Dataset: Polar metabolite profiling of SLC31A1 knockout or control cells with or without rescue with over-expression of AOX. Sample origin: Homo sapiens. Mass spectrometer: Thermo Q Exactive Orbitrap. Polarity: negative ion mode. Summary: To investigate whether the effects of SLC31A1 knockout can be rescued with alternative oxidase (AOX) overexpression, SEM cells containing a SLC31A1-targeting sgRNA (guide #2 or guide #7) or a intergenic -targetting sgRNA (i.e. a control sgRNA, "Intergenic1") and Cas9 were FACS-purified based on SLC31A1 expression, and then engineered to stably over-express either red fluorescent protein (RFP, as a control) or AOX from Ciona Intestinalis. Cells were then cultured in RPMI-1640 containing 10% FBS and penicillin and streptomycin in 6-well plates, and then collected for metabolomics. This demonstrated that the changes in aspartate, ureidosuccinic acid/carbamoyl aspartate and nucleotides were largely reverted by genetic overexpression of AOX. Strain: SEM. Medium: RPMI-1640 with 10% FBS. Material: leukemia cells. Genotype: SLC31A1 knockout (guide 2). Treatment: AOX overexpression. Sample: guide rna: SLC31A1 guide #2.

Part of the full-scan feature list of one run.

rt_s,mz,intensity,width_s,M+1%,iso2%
523,347.044,7.1e5,10,-,-
523,353.993,6.3e5,10,-,-
523,432.128,5.1e5,9,11,-
523,287.041,4.9e5,9,-,-
523,665.123,3.0e5,12,-,-
523,391.053,2.4e5,6,-,-
523,289.056,2.1e5,4,-,-
523,381.108,1.7e5,10,-,-
523,450.078,1.7e5,4,-,-
523,387.058,1.7e5,4,-,-
523,379.070,1.5e5,6,-,-
523,429.049,1.5e5,9,15,-
524,608.161,2.7e5,12,-,-
524,523.074,1.9e5,4,-,-
524,126.003,5.9e5,10,-,-
524,157.014,5.7e5,6,-,-
524,365.037,4.7e5,20,-,-
524,441.089,3.9e5,9,-,-
524,322.022,3.5e5,16,9,-
524,271.004,3.3e5,10,-,-
524,366.069,3.2e5,6,-,-
524,557.144,2.8e5,4,-,-
524,321.082,2.6e5,9,-,-
524,361.023,2.3e5,4,-,-
524,426.097,2.2e5,4,-,-
524,376.006,2.2e5,6,-,-
524,387.037,1.9e5,4,-,-
524,337.995,1.9e5,4,-,-
524,330.052,1.7e5,4,-,-
526,189.004,6.9e5,12,-,-
526,253.002,5.6e5,24,6,-
526,102.020,4.7e5,33,-,-
526,343.043,4.7e5,18,-,-
526,489.069,3.2e5,10,-,-
526,382.063,3.1e5,4,-,-
527,350.049,4.4e5,10,-,-
527,349.042,3.3e5,3,-,-
529,363.038,6.2e5,4,-,-
529,389.013,5.7e5,18,-,-
529,393.014,4.2e5,19,-,-
